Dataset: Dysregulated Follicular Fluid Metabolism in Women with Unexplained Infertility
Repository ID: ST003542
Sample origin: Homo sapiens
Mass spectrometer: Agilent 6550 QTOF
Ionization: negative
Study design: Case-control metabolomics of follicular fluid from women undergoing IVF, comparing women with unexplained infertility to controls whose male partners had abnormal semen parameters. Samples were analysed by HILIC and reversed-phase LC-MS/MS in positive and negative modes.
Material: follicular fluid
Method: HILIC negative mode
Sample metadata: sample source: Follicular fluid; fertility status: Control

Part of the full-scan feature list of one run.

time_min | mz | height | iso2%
10.06 | 297.0753 | 8.9e2 | -
10.06 | 237.0542 | 8.4e2 | -
10.06 | 217.0198 | 8.0e2 | -
10.06 | 171.0110 | 7.8e2 | -
10.06 | 431.1674 | 7.6e2 | -
10.06 | 577.3458 | 6.7e2 | -
10.06 | 135.8902 | 6.5e2 | -
10.06 | 245.0348 | 5.8e2 | -
10.06 | 473.1671 | 5.6e2 | -
10.06 | 386.1446 | 5.5e2 | -
10.06 | 501.1688 | 4.9e2 | -
10.11 | 649.0588 | 1.4e3 | -
10.11 | 374.0781 | 1.2e3 | -
10.11 | 515.5538 | 1.1e3 | -
10.11 | 495.5570 | 1.0e3 | -
10.11 | 516.0410 | 1.0e3 | -
10.11 | 375.0939 | 9.9e2 | -
10.11 | 801.1224 | 9.2e2 | -
10.11 | 390.1140 | 8.5e2 | -
10.11 | 298.0274 | 8.5e2 | -
10.11 | 259.9141 | 8.4e2 | -
10.11 | 159.0068 | 8.2e2 | -
10.11 | 473.5632 | 6.8e2 | -
10.11 | 175.8339 | 6.8e2 | -
10.11 | 502.1967 | 6.5e2 | -
10.11 | 407.0744 | 6.2e2 | -
10.11 | 367.1087 | 6.2e2 | -
10.11 | 503.0628 | 6.1e2 | -
10.11 | 400.9899 | 6.1e2 | -
10.11 | 463.0773 | 5.5e2 | -
10.11 | 549.3159 | 5.4e2 | -
10.11 | 370.1081 | 4.8e2 | -
10.11 | 241.1022 | 4.7e2 | -
10.13 | 318.1191 | 9.2e2 | -
10.13 | 135.0263 | 7.5e2 | -
10.13 | 525.0560 | 7.3e2 | -
10.13 | 817.1260 | 6.7e2 | -
10.13 | 547.0665 | 6.5e2 | -
10.13 | 431.1629 | 6.4e2 | -
10.13 | 708.5804 | 6.2e2 | -
10.13 | 234.7932 | 6.2e2 | -
10.13 | 458.0610 | 6.1e2 | -
10.13 | 332.9092 | 5.7e2 | -
10.17 | 436.0615 | 1.4e3 | -
10.17 | 435.0724 | 1.4e3 | -
10.17 | 151.0213 | 7.7e2 | -
10.17 | 306.0526 | 6.8e2 | -
10.17 | 260.9130 | 6.5e2 | -
10.17 | 502.0578 | 5.8e2 | -
10.17 | 310.0881 | 5.6e2 | -
10.17 | 480.0630 | 5.4e2 | -
10.17 | 180.8540 | 5.3e2 | -
10.17 | 383.1714 | 5.1e2 | -
10.17 | 405.1691 | 4.7e2 | -
10.19 | 283.0701 | 8.7e2 | -
10.19 | 507.5511 | 7.9e2 | -
10.19 | 299.0170 | 6.2e2 | -
10.19 | 479.0562 | 6.0e2 | -
10.19 | 843.1248 | 5.8e2 | -
10.19 | 428.0566 | 5.2e2 | -
10.19 | 566.1114 | 4.9e2 | -
10.21 | 176.8314 | 1.6e3 | -
10.21 | 473.0609 | 1.0e3 | -
10.21 | 617.0544 | 8.5e2 | -
10.21 | 524.5572 | 7.9e2 | -
10.21 | 573.2604 | 7.7e2 | -
10.21 | 400.9941 | 6.2e2 | -
10.21 | 250.0682 | 6.0e2 | -
10.21 | 263.0996 | 5.2e2 | -
10.25 | 515.0500 | 1.6e3 | -
10.25 | 510.0548 | 9.0e2 | -
10.25 | 481.0538 | 6.7e2 | -
10.25 | 773.1360 | 6.7e2 | -
10.25 | 232.0597 | 6.6e2 | -
10.25 | 297.0706 | 6.1e2 | -
10.29 | 177.0353 | 1.3e3 | -
10.29 | 283.0762 | 7.3e2 | -
10.29 | 199.0670 | 6.8e2 | -
10.31 | 442.5614 | 9.1e2 | -
10.31 | 572.0648 | 6.7e2 | -
10.31 | 277.0450 | 6.7e2 | -
10.31 | 138.0156 | 4.8e2 | -
10.33 | 495.0548 | 1.7e3 | -
10.33 | 260.8130 | 6.7e2 | -
10.33 | 150.8847 | 6.5e2 | -
10.33 | 419.1170 | 5.7e2 | -
10.36 | 451.5669 | 8.5e2 | -
10.36 | 201.8282 | 8.4e2 | -
10.36 | 437.0616 | 6.3e2 | -
10.36 | 256.0516 | 5.7e2 | -
10.36 | 501.1619 | 4.7e2 | -
10.38 | 375.0859 | 6.9e2 | -
10.38 | 273.0293 | 6.9e2 | -
10.38 | 160.0565 | 6.4e2 | -
10.38 | 420.0912 | 5.5e2 | -
10.38 | 494.0507 | 4.7e2 | -
10.39 | 402.1268 | 8.7e2 | -
10.39 | 430.1284 | 8.5e2 | -
10.39 | 356.9887 | 7.9e2 | -
10.39 | 450.5623 | 6.3e2 | -
